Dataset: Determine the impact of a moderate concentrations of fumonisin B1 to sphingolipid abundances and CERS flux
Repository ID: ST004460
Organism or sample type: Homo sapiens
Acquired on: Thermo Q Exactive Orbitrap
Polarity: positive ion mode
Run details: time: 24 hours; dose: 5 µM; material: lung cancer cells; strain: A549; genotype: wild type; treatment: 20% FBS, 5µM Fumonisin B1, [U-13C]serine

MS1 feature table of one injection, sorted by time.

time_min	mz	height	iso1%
10.54	888.577	3.1e5	62
10.54	1740.041	2.6e5	109
10.54	910.581	2.3e5	-
10.54	667.622	2.1e5	-
10.54	871.608	1.6e5	-
10.54	903.498	1.2e6	52
10.54	811.523	7.4e5	44
10.54	698.512	3.1e5	49
10.54	853.539	2.2e5	-
10.54	833.506	1.9e5	-
10.54	871.550	1.8e5	-
10.54	739.536	1.7e5	-
10.54	1716.041	1.6e5	86
10.55	758.287	1.4e6	33
10.55	717.555	1.2e6	41
10.55	682.460	9.4e5	50
10.55	433.332	3.3e5	36
10.55	765.529	3.0e5	-
10.55	793.324	2.4e5	-
10.55	722.534	1.8e5	-
10.56	928.592	9.9e5	52
10.56	687.415	2.7e5	50
10.56	893.532	1.8e5	75
10.56	919.472	1.7e5	-
10.56	1644.034	1.7e5	75
10.57	760.513	6.4e5	66
10.57	542.324	4.3e5	29
10.57	950.575	2.5e5	54
10.57	1181.753	2.2e5	78
10.57	782.495	2.1e5	-
10.57	798.279	1.7e5	-
10.57	1622.049	1.7e5	60
10.58	787.523	1.8e6	41
10.58	785.506	5.1e5	-
10.58	809.503	4.5e5	33
10.58	804.612	2.6e5	66
10.59	608.465	5.0e5	48
10.59	776.580	4.1e5	63
10.59	784.513	3.8e5	-
10.59	807.486	1.5e5	-
10.60	909.549	3.1e5	58
10.60	764.544	1.6e5	-
10.61	774.281	1.8e6	30
10.61	649.519	1.1e6	51
10.61	791.308	1.1e6	29
10.61	872.529	3.9e5	-
10.61	760.303	2.4e5	-
10.61	796.263	2.3e5	-
10.61	1295.216	2.0e5	-
10.61	828.565	1.5e6	51
10.61	926.576	1.1e6	56
10.61	872.658	5.4e5	-
10.61	931.533	4.8e5	54
10.61	554.514	1.9e5	-
10.62	661.438	3.4e5	-
10.62	746.250	2.7e5	-
10.62	686.183	2.6e5	-
10.62	744.234	2.6e5	-
10.62	760.265	1.6e5	-
10.63	929.513	9.4e5	63
10.63	681.428	7.0e5	47
10.63	923.505	5.5e5	54
10.63	1787.119	5.5e5	99
10.63	1735.090	3.2e5	81
10.63	698.455	2.6e5	-
10.63	1730.132	1.9e5	148
10.64	662.512	6.1e5	51
10.64	837.539	5.3e5	59
10.64	1714.110	2.7e5	-
10.64	864.576	2.1e5	75
10.64	1814.054	1.9e5	111
10.64	872.771	1.7e5	-
10.64	1249.740	1.7e5	-
10.64	1227.757	1.6e5	90
10.64	679.449	1.6e5	-
10.65	592.321	6.3e5	30
10.65	690.508	5.5e5	42
10.65	1792.075	4.7e5	123
10.65	1770.093	3.1e5	90
10.65	662.442	1.8e5	-
10.65	700.535	1.7e5	-
10.66	775.526	1.4e6	45
10.66	634.481	9.4e5	36
10.66	563.504	8.1e5	35
10.66	1638.086	7.7e5	70
10.66	910.581	7.1e5	54
10.66	873.661	3.4e5	-
10.66	1660.068	2.4e5	82
10.66	1560.085	2.3e5	151
10.67	340.357	1.9e6	21
10.67	751.523	1.1e6	-
10.67	477.467	2.9e5	-
10.67	714.506	1.6e5	-
10.68	714.280	4.2e5	-
10.68	1226.809	2.9e5	90
10.68	732.235	2.4e5	-
10.68	730.218	1.8e5	-
10.68	798.279	4.2e5	36
10.68	706.539	3.1e5	-
10.69	793.324	2.0e5	-
10.69	772.302	1.5e5	-
10.70	797.508	2.4e5	-
10.70	773.505	2.0e5	-
10.70	748.548	1.9e5	-
10.70	852.612	1.7e5	-
10.71	780.539	8.3e5	46
10.71	908.563	6.8e5	39
10.71	1647.072	2.1e5	75
10.71	976.284	1.5e5	-
10.72	496.509	8.9e5	38
10.72	590.523	4.5e5	-
10.72	784.513	3.4e5	-
10.72	748.513	3.3e5	58
10.72	716.463	2.6e5	-
10.72	778.504	2.0e5	-
10.72	716.202	1.8e5	-
10.72	724.489	1.7e5	-
10.72	734.214	1.6e5	-
10.73	479.482	1.8e6	32
10.73	740.549	1.2e6	38
10.73	567.529	5.1e5	-
10.73	866.575	4.4e5	60
10.73	788.297	2.6e5	-
10.73	429.089	2.3e5	-
10.73	849.549	2.3e5	-
10.73	523.472	2.0e5	-
10.73	445.120	2.0e5	-
10.73	718.219	2.0e5	-
10.73	828.253	1.8e5	-
10.74	495.527	3.2e5	-
10.74	547.509	3.1e5	-
10.74	734.570	2.8e5	-
10.74	1617.176	2.5e5	151
10.74	1418.047	2.2e5	88
10.74	501.464	2.0e5	-
10.75	854.648	1.1e6	-
10.75	589.519	9.9e5	-
10.75	836.637	3.1e5	-
10.75	462.147	2.8e5	-
10.75	774.505	2.3e5	-
10.75	1732.282	2.3e5	101
10.75	720.198	2.1e5	-
10.75	1762.176	1.9e5	-
10.75	531.548	1.7e5	-
10.75	512.531	1.7e5	-
10.75	785.516	1.6e5	-
10.75	675.591	1.5e5	-
10.75	800.581	1.5e5	-
10.75	366.373	1.5e6	30
10.75	893.610	5.3e5	52
10.75	876.630	4.1e5	-
10.75	871.531	2.2e5	-
10.75	388.355	1.7e5	-
10.75	775.548	1.6e5	-
10.76	551.504	1.0e6	35
10.76	823.298	6.4e5	32
10.76	573.522	4.4e5	43
10.76	551.540	3.4e5	-
10.76	728.296	3.0e5	-
10.76	833.515	2.2e5	-
10.76	690.187	2.2e5	-
10.76	914.575	2.1e5	-
10.76	912.569	2.1e5	-
10.76	787.532	2.1e5	-
10.76	934.551	2.0e5	-
10.76	704.203	2.0e5	-
10.76	756.311	1.6e5	-
10.76	535.509	1.6e5	-
10.77	762.663	7.5e5	54
10.77	549.524	6.6e5	43
10.77	796.263	5.9e5	31
10.77	568.566	5.4e5	39
10.77	566.551	3.5e5	49
10.77	936.598	2.4e5	-
10.77	811.560	2.2e5	-
10.77	637.519	2.0e5	-
10.77	792.574	1.7e5	-
10.77	797.531	1.7e5	-
10.77	571.506	1.7e5	-
10.78	880.592	1.2e6	53
10.78	714.280	4.8e5	34
10.78	531.514	3.1e5	-
10.78	642.318	2.5e5	-
10.78	761.503	2.4e5	-
10.78	926.667	2.3e5	-
10.78	976.833	1.8e5	-
10.78	737.517	1.5e5	-
10.79	739.523	1.5e6	43
10.79	873.549	8.9e5	62
10.79	650.512	6.9e5	50
10.80	890.575	1.7e6	60
10.80	912.596	1.1e6	57
10.80	895.531	7.7e5	67
10.80	623.386	5.8e5	43
10.80	695.444	4.7e5	46
10.80	736.528	3.1e5	57
10.80	711.476	2.6e5	-
10.80	605.551	2.0e5	-
10.80	731.307	2.0e5	-
10.80	826.596	1.7e5	-
